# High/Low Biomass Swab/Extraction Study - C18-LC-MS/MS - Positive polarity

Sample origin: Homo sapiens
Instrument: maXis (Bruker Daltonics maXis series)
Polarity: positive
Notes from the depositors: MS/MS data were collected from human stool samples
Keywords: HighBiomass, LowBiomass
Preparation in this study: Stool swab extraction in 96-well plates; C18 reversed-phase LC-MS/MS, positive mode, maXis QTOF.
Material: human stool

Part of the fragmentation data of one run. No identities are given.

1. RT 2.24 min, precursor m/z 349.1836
116.0743|0.06 170.0884|0.07 173.0834|0.08 177.0696|0.08 179.0293|0.07 185.0842|0.21 186.0833|0.12 187.0834|0.09 215.1334|0.07 230.9873|0.07 244.0794|0.07 253.1196|0.09 268.1297|0.07 279.0272|0.07 287.7861|0.08 291.0803|0.06 319.0658|0.09 349.1829|1.00

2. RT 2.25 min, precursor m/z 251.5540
98.9743|0.59 101.0560|0.69 111.0448|0.62 116.9693|0.75 139.0388|1.00 193.0854|0.59 198.0706|0.67 203.0769|0.57 205.0166|0.82 207.9908|0.72 210.0402|0.74 231.0372|0.57 234.1193|0.99 240.0486|0.59 242.0831|0.74 243.0771|0.68 245.0806|0.76 249.0531|0.72

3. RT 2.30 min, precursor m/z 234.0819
135.0857|0.42 140.9833|0.42 141.0281|0.46 143.0232|0.44 146.0924|0.41 157.0815|0.43 161.0673|0.51 172.1429|0.60 173.1048|1.00 202.0694|0.46 203.0740|0.62 211.0498|0.72 216.1025|0.59 217.0974|0.58 221.0730|0.43 222.0852|0.59 223.1026|0.54 234.0842|0.49

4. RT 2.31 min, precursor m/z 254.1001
87.0454|0.34 95.0481|0.47 116.0014|0.34 116.0721|0.36 125.0605|0.51 133.0872|0.41 161.0685|0.39 163.0772|0.91 167.0726|0.38 172.0934|0.48 202.0468|0.35 209.0961|0.38 211.0555|0.34 216.1639|0.38 238.2317|0.34 239.1499|0.45 243.0883|0.43 254.0995|1.00

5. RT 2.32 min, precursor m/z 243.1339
86.0973|0.45 87.1000|0.27 95.8951|0.26 99.0435|0.28 102.0598|0.29 112.0464|0.26 131.0901|0.28 132.1001|1.00 137.0964|0.26 140.0665|0.25 193.1378|0.29 197.1264|0.76 199.1773|0.27 200.8503|0.25 204.0640|0.29 207.1355|0.34 209.0342|0.27 243.1302|0.73

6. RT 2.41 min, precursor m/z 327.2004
89.0582|0.69 111.0406|0.28 118.8842|0.30 120.0788|0.44 133.0869|0.64 136.0820|0.26 159.0487|0.24 165.0824|0.24 177.1120|0.83 183.1063|0.24 208.0939|0.24 283.1851|0.25 287.1925|0.26 295.6776|0.29 306.0966|0.29 309.1545|0.25 325.1929|0.36 327.2012|1.00

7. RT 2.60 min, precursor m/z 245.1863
86.0969|1.00 121.0401|0.47 125.0916|0.47 132.0995|0.81 136.0602|0.41 149.0584|0.43 150.0577|0.52 167.1093|0.76 170.0858|0.81 179.0692|0.43 187.0986|0.67 189.1905|0.46 199.1774|0.63 209.1191|0.43 209.1539|0.79 217.0857|0.48 239.1041|0.43 245.1852|0.78

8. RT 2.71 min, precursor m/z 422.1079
106.0295|0.25 124.0388|0.35 137.0223|0.22 137.0591|0.17 151.0456|0.12 181.0481|0.12 195.0628|0.12 215.1453|0.17 221.0464|0.13 228.1074|0.15 233.0807|0.14 249.1126|0.20 250.0714|0.18 261.1211|0.12 268.0804|0.40 279.1199|0.14 404.1040|0.34 422.1075|1.00

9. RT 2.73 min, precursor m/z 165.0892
88.9617|0.23 93.0700|0.14 95.0850|0.17 99.0455|0.16 104.0175|0.21 105.0440|0.14 115.0890|0.16 120.0818|0.15 123.0807|0.19 124.0554|0.27 134.0455|0.26 143.0827|0.16 144.0714|0.19 147.9705|0.17 152.0517|0.14 153.0413|0.19 154.0635|0.35 165.0910|1.00

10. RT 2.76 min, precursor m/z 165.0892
85.0287|0.39 105.0385|0.47 109.1007|0.41 120.0425|0.49 120.0820|0.39 125.9840|0.46 126.9575|0.39 138.0479|0.42 139.9983|0.44 144.0679|0.86 145.0558|0.44 150.0601|0.41 153.0505|0.51 153.0683|0.45 154.0603|0.74 162.0522|0.44 163.0325|0.42 165.0885|1.00

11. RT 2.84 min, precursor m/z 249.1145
159.0805|0.06 161.0667|0.04 171.1079|0.04 187.0746|0.10 188.0954|0.04 189.0459|0.06 189.0881|0.04 204.0791|0.04 205.0876|0.05 207.0533|0.04 213.1120|0.06 227.1046|0.16 227.8463|0.04 231.0981|0.05 231.1227|0.05 233.0698|0.07 241.0725|0.04 249.1161|1.00

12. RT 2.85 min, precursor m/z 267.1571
143.0850|0.05 159.0786|0.10 173.0966|0.05 187.0742|0.14 189.0921|0.08 203.0711|0.08 204.0757|0.10 205.0820|0.06 216.0771|0.06 217.0864|0.06 219.1017|0.05 221.1183|0.12 231.1013|0.09 249.1128|1.00 249.1502|0.10 250.1148|0.14 250.1460|0.06 267.1575|0.73

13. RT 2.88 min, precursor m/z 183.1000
93.0678|0.11 116.9476|0.10 122.0724|0.10 122.8579|0.12 123.0425|0.18 136.0786|0.23 136.9567|0.09 138.1132|0.11 140.0461|0.17 147.1178|0.10 151.0700|0.20 155.0743|0.18 159.9707|0.11 160.0582|0.11 160.0783|0.10 165.0159|0.10 172.0761|0.11 183.1014|1.00

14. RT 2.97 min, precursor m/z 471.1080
177.0690|0.12 181.0511|0.04 217.0590|0.08 253.0436|0.03 261.1116|0.04 267.1551|0.05 268.1621|0.03 307.1158|0.03 344.1842|0.03 348.1280|0.03 363.1166|0.03 378.8192|0.03 405.8579|0.03 411.2106|0.03 435.3289|0.03 468.2199|0.03 469.1746|0.03 471.1062|1.00

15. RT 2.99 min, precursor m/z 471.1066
85.0305|0.02 93.0698|0.03 127.0449|0.03 177.0672|0.15 178.0728|0.03 181.0500|0.03 199.0567|0.02 217.0582|0.10 218.0651|0.02 227.2375|0.02 261.1100|0.04 262.1061|0.03 263.1362|0.02 289.1095|0.03 295.0453|0.05 363.1093|0.03 365.1420|0.02 471.1091|1.00

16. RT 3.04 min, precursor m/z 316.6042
87.0461|0.14 98.9722|0.14 105.0336|0.18 110.9756|0.19 125.0590|0.18 127.1076|0.16 149.0593|1.00 150.0622|0.19 170.0630|0.13 177.0546|0.14 249.1160|0.17 279.1930|0.19 283.0465|0.17 296.0912|0.19 298.1728|0.13 299.1358|0.14 305.0987|0.61 314.1069|0.19

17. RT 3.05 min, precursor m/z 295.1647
97.0635|0.04 121.0418|0.07 121.1210|0.03 132.0913|0.03 139.0502|0.53 141.0541|0.03 157.1207|0.07 167.0698|0.03 218.0945|0.03 225.1192|0.03 246.9858|0.03 277.1585|0.03 279.1382|0.07 279.1777|0.03 283.2004|0.03 287.9849|0.03 293.1417|0.11 295.1649|1.00

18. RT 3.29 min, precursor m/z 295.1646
93.0467|0.03 121.0415|0.11 121.1018|0.04 139.0526|0.09 139.1100|0.05 152.0343|0.03 171.1061|0.03 183.0577|0.04 191.1039|0.04 209.0904|0.03 210.0639|0.05 242.1508|0.03 273.0908|0.03 277.1572|0.24 278.1590|0.04 279.1297|0.04 279.1581|0.04 295.1664|1.00

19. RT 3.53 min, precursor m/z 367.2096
99.0493|0.08 194.0920|0.09 213.1111|0.12 242.1137|0.09 251.1241|0.19 257.0822|0.09 272.1191|0.09 291.1592|0.10 293.1285|0.13 305.1661|0.11 305.2646|0.09 309.1644|0.14 333.1979|0.09 349.1942|0.18 351.1801|0.09 365.1393|0.12 365.1925|0.27 367.2104|1.00

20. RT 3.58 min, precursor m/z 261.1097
81.0717|0.53 99.0414|0.58 123.0784|0.62 134.9030|0.55 149.0933|0.53 151.1238|1.00 170.0831|0.50 186.0559|0.53 196.1695|0.53 199.0762|0.56 219.1012|0.53 230.1147|0.61 238.0536|0.65 240.1318|0.63 243.0818|0.50 243.1203|0.58 243.1563|0.91 251.1085|0.76

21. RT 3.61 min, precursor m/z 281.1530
85.1056|0.25 107.0479|1.00 109.0612|0.36 113.0208|0.26 121.0652|0.30 133.0636|0.51 163.1137|0.35 165.0722|0.29 182.1363|0.27 194.1476|0.25 197.0638|0.74 201.1321|0.30 207.0641|0.39 211.0757|0.71 231.2349|0.27 240.1028|0.27 247.1377|0.36 265.1377|0.51

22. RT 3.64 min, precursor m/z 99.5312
78.0008|0.42 78.9272|0.49 81.0664|0.28 88.0252|1.00 97.0316|0.63

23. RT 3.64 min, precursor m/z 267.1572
85.0690|0.07 105.0334|0.10 123.0785|0.07 137.0220|0.07 139.1104|0.09 141.1297|0.07 163.0147|0.08 167.0784|0.08 189.1264|0.07 190.0775|0.07 210.1035|0.07 221.0642|0.08 223.0865|0.07 231.1420|0.09 233.0708|0.07 237.1226|0.07 249.1453|0.15 267.1560|1.00

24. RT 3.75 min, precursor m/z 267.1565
101.0568|0.11 103.0544|0.11 105.0335|0.11 109.0654|0.11 127.1099|0.11 181.1235|0.12 186.1088|0.15 192.0810|0.11 197.0185|0.11 201.0538|0.15 202.9975|0.11 209.1162|0.25 226.1060|0.12 236.1129|0.11 249.1496|0.21 250.1423|0.11 250.1863|0.12 267.1560|1.00

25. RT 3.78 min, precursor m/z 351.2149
76.0361|0.19 93.0735|0.25 101.0939|0.19 153.0939|0.18 168.0743|0.19 168.1490|0.20 191.1039|0.19 193.1183|0.29 257.0988|0.19 293.1830|0.30 295.0439|0.20 301.0691|0.20 301.0932|0.29 308.1128|0.19 319.0866|0.21 335.1591|0.26 349.1954|0.82 351.2170|1.00

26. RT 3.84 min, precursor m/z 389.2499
97.0649|0.11 137.0964|0.18 139.0690|0.14 154.1253|0.11 181.0524|0.13 217.0832|0.15 233.0866|0.13 235.0904|0.21 239.1193|0.11 245.1364|0.13 278.2404|0.11 303.1323|0.11 351.2340|0.15 369.1369|0.11 371.1499|0.11 387.1551|0.12 387.2343|0.31 389.2505|1.00

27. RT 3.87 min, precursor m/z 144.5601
84.9663|0.81 100.0233|0.33 101.0399|0.56 104.0072|0.60 108.0875|0.32 119.0035|0.67 122.0201|0.71 123.0409|0.55 124.0508|0.55 125.9864|0.56 126.0964|0.52 127.0717|0.54 131.9611|0.64 133.0558|1.00 135.0809|0.75 140.0288|0.61 141.0635|0.63 142.0529|0.75

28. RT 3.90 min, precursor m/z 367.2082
117.0926|0.34 139.1221|0.38 149.0606|0.40 149.0995|0.34 154.1301|0.39 161.0986|0.35 183.1142|0.33 195.0965|0.57 219.0996|0.57 266.2120|0.32 276.2063|0.32 303.2117|0.34 327.0807|0.32 349.2278|0.36 365.1410|0.80 365.1934|0.78 365.2282|0.86 367.2090|1.00

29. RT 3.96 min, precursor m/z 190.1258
86.1007|0.07 88.0226|0.06 88.0450|0.07 95.0887|0.07 102.0577|0.06 130.0862|0.18 134.0640|0.12 144.0639|0.07 147.1057|0.08 148.9077|0.09 155.1061|0.15 156.0539|0.08 156.1060|0.07 165.0925|0.07 167.0628|0.08 180.0840|0.06 187.0849|0.07 190.1250|1.00

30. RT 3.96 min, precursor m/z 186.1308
85.0652|0.27 89.0441|0.20 93.0677|0.19 127.0939|0.31 132.9999|0.25 133.0206|0.22 145.0177|0.21 145.1056|0.49 153.0582|0.22 155.0480|0.25 163.1140|1.00 165.0771|0.25 165.1078|0.20 167.1579|0.25 168.1077|0.21 169.1233|0.20 181.1234|0.32 186.1306|0.90

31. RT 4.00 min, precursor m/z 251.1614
95.0887|0.07 147.1147|0.06 192.0229|0.07 192.1386|0.06 198.0899|0.07 208.8113|0.10 209.0498|0.07 210.1148|0.07 211.1073|0.07 220.0896|0.11 221.0728|0.09 230.0843|0.08 233.1508|0.07 235.1343|0.07 235.1573|0.06 243.0395|0.07 249.0991|0.07 251.1622|1.00

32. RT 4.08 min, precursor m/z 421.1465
97.1040|0.05 109.0633|0.07 169.1250|0.04 173.1224|0.04 224.2115|0.04 229.0692|0.04 233.0796|0.07 261.1128|0.05 266.1245|0.04 269.1769|0.08 280.2469|0.04 315.1356|0.07 342.1252|0.04 344.1749|0.04 363.1158|0.04 403.3182|0.04 419.2400|0.06 421.1481|1.00

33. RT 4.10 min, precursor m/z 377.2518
105.0324|0.15 125.0967|0.22 135.0809|0.10 149.0575|0.18 155.0745|0.10 157.0466|0.16 160.9915|0.21 175.0005|0.10 184.0706|0.12 191.0623|0.11 199.1983|0.15 217.1434|0.28 242.2084|0.12 258.1020|1.00 259.1056|0.17 295.0857|0.12 359.2430|0.23 375.2516|0.11

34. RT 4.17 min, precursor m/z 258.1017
84.0615|0.04 105.0329|0.11 106.0356|0.04 121.1012|0.04 160.9909|0.09 163.0756|0.14 164.0785|0.08 165.0779|0.04 179.0017|0.16 191.0574|0.06 197.0130|0.08 197.0816|0.09 206.0867|0.05 212.2000|0.09 215.0221|0.09 237.1097|0.04 239.1242|0.04 258.1022|1.00

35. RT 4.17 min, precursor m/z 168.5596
97.9916|0.08 105.0334|1.00 106.0392|0.19 114.9886|0.08 115.0075|0.15 124.1150|0.07 133.0168|0.14 139.0392|0.10 146.0923|0.10 149.0024|0.08 149.1553|0.08 149.9918|0.08 151.1015|0.08 156.9244|0.10 157.0526|0.26 157.1013|0.08 166.0572|0.47 167.0577|0.10

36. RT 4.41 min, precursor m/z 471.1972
102.0678|0.12 105.0337|0.11 105.8892|0.12 178.1710|0.11 191.1095|0.12 209.0817|0.11 229.1055|0.11 233.0785|0.51 235.1307|0.13 259.0961|0.21 261.1099|1.00 261.1476|0.15 262.1134|0.35 369.2061|0.13 468.2770|0.11 469.1989|0.17 469.2470|0.18 471.1932|0.27

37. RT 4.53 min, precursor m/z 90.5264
79.2189|0.32 85.3994|0.18 88.0243|1.00 88.1590|0.22 88.5234|0.17

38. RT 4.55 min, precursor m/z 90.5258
79.0182|0.23 79.0509|0.11 88.0230|1.00 89.0179|0.11

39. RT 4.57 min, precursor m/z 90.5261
79.0177|0.75 86.8534|0.40 88.0220|1.00

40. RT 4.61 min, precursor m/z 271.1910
93.0737|0.75 97.0669|0.57 106.0694|0.55 125.1006|0.77 135.1185|0.61 143.0566|0.61 147.0819|0.67 149.0612|0.63 149.1344|0.56 158.1550|0.78 179.0639|0.68 183.1414|0.64 198.0567|0.68 225.0402|0.57 237.1866|0.56 241.1313|0.57 246.1681|1.00 255.1601|0.67

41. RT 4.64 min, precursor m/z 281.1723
107.0462|0.72 109.1007|0.85 121.0641|0.65 133.0986|0.73 135.1225|0.70 149.0534|0.74 153.0485|0.84 155.1464|1.00 171.0710|0.79 218.1707|0.66 219.1232|0.77 220.0719|0.68 230.1026|0.64 235.1697|0.66 245.1892|0.73 246.0940|0.71 263.1580|0.64 263.2070|0.87

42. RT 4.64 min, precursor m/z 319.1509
99.0790|0.26 129.0533|0.64 130.0549|0.31 135.1154|0.21 153.1297|0.21 161.9932|0.18 171.1363|0.28 197.1342|0.20 205.1189|0.19 211.1277|0.18 233.0676|0.18 279.0966|0.18 281.1734|0.18 299.1932|0.30 299.2264|0.26 300.1878|0.32 317.2533|0.18 319.1501|1.00

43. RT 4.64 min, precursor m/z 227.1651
97.1019|0.30 114.0902|0.55 127.1092|0.48 149.0597|0.71 175.1479|0.38 176.0945|0.33 181.9715|0.76 185.1015|0.33 191.1439|0.53 193.1598|0.47 194.1046|0.57 202.1004|0.35 203.1130|0.58 204.1017|0.32 209.1573|1.00 211.0974|0.52 211.1312|0.45 227.1672|0.90

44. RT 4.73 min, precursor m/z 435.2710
123.1115|0.04 129.0856|0.05 166.0956|0.04 171.1026|0.06 227.1245|0.07 229.1469|0.08 236.1312|0.04 240.2313|0.06 321.1928|0.04 325.2094|0.04 359.2394|0.05 399.2314|0.09 402.0738|0.04 403.2108|0.04 417.2570|0.06 432.8891|0.06 433.2583|0.13 435.2735|1.00

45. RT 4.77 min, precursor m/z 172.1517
87.0406|0.19 101.0820|0.22 111.0846|0.31 111.9770|0.21 113.0652|0.21 113.1286|0.17 114.0921|0.32 116.0486|0.18 117.0768|0.26 125.0983|0.21 128.1057|0.18 129.1082|0.38 137.0965|0.22 142.1237|0.18 153.0707|0.19 155.1029|0.24 156.0392|0.19 172.1504|1.00

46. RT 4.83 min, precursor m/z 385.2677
85.0653|0.11 95.0849|0.11 133.0986|0.12 140.0829|0.12 149.0558|0.12 163.0763|0.11 167.1066|0.12 175.0689|0.11 226.2159|1.00 227.2215|0.14 233.1526|0.11 243.1685|0.12 251.1840|0.14 255.1287|0.13 295.0555|0.12 295.2024|0.11 329.1660|0.11 369.2220|0.13

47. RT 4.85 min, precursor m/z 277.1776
74.9599|0.05 95.0868|0.05 99.0454|0.06 108.0896|0.05 109.0992|0.09 121.1012|0.06 144.0879|0.06 145.1063|0.05 151.1482|0.05 170.0856|0.06 180.9870|0.05 184.0544|0.06 186.2402|0.05 191.1387|0.06 195.0738|0.05 207.0782|0.05 259.2059|0.13 277.1781|1.00

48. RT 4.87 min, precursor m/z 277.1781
81.0754|0.05 95.0874|0.07 99.0474|0.06 126.0965|0.06 135.1179|0.07 159.1217|0.06 173.0165|0.06 189.0620|0.06 206.9569|0.05 221.1174|0.06 230.1842|0.05 241.1405|0.05 241.1775|0.05 243.2153|0.05 246.1149|0.06 258.1036|0.07 267.7684|0.07 277.1790|1.00

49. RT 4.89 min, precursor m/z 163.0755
95.0831|0.14 105.0335|0.85 106.0326|0.10 110.0290|0.27 111.0491|0.14 121.0467|0.21 121.9738|0.09 134.0685|0.23 138.9887|0.18 139.9772|0.09 142.0146|0.22 145.0180|0.16 151.0800|0.20 155.1639|0.18 160.0962|0.22 163.0738|1.00

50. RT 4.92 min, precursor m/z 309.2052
83.0494|0.38 143.0590|0.46 145.0156|0.53 151.0947|0.40 151.1166|0.48 167.0760|0.39 194.0799|0.47 207.1433|0.42 229.1214|0.42 235.0739|0.81 258.1613|0.42 273.1831|0.53 275.1951|0.51 290.2011|0.41 291.1962|1.00 293.2077|0.54 299.1408|0.39 307.1942|0.85

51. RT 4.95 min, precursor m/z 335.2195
105.0297|0.15 139.0824|0.09 139.1122|0.10 150.0654|0.11 157.0891|0.10 173.1141|0.09 184.1409|0.09 204.1066|0.09 221.0761|0.09 245.1241|0.14 251.8023|0.09 278.1477|0.12 279.2328|0.14 280.2367|0.11 298.1718|0.09 317.2076|0.10 319.1901|0.10 335.2186|1.00

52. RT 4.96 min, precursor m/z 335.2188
109.1027|0.13 125.1161|0.12 137.0988|0.14 139.0495|0.11 140.9172|0.12 182.1445|0.11 197.0115|0.12 235.0998|0.12 279.2330|0.13 287.1186|0.11 290.1755|0.11 297.2458|0.14 314.1414|0.13 324.6943|0.12 325.1531|0.12 333.1642|0.12 333.2028|0.15 335.2203|1.00

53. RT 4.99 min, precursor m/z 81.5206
79.0192|1.00

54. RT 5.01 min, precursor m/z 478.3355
125.0956|0.23 163.0764|0.19 208.0998|0.17 222.0919|0.17 233.0780|0.52 234.0788|0.20 269.1335|0.47 279.1930|0.17 313.1307|0.17 316.2841|0.47 317.2883|0.24 348.1125|0.20 355.3085|0.17 412.1262|0.22 458.1834|0.26 463.3002|0.35 466.9749|0.25 478.3391|1.00

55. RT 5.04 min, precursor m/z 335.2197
96.0451|0.14 107.0854|0.14 109.0684|0.16 125.1473|0.14 139.1105|0.15 141.0872|0.16 149.0972|0.14 181.0086|0.15 201.0759|0.14 201.1549|0.15 214.1081|0.14 279.1268|0.15 279.2303|0.21 280.2307|0.17 297.1393|0.15 297.2453|0.17 333.2007|0.21 335.2206|1.00

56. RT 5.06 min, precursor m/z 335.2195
112.0380|0.21 125.0968|0.13 127.1099|0.13 149.0632|0.15 157.1089|0.14 160.1338|0.13 165.1623|0.13 175.0769|0.15 178.0649|0.13 193.0853|0.15 207.9792|0.16 263.1008|0.14 264.1628|0.15 315.8916|0.15 325.1530|0.13 325.1996|0.17 333.2031|0.35 335.2202|1.00

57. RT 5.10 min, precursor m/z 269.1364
95.0860|0.17 97.0629|0.17 105.0317|0.27 106.8489|0.18 108.0897|0.19 121.0663|0.19 123.1138|0.19 149.0656|0.18 149.1312|0.22 167.1273|0.20 175.1111|0.20 175.1532|0.17 189.0045|0.20 217.1384|0.21 235.2156|0.20 237.0425|0.17 240.2552|0.22 269.1344|1.00

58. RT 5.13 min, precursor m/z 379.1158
83.0837|0.08 109.1007|0.13 114.0907|0.12 120.0534|0.10 140.1112|0.07 143.1088|0.08 267.2026|0.09 277.0678|0.08 319.2311|0.09 333.2092|0.08 344.2691|0.08 351.1647|0.08 355.1213|0.08 361.2856|0.07 363.2033|0.07 377.1577|0.18 377.2019|0.11 379.1164|1.00

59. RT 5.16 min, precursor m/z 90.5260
75.0082|0.19 79.0173|0.66 86.0234|0.43 88.0224|1.00

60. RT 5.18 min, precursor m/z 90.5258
75.2839|0.05 76.4615|0.04 76.4737|0.05 79.0178|0.38 81.5209|0.24 86.0271|0.24 88.0234|1.00 88.5215|0.27 90.5237|0.28
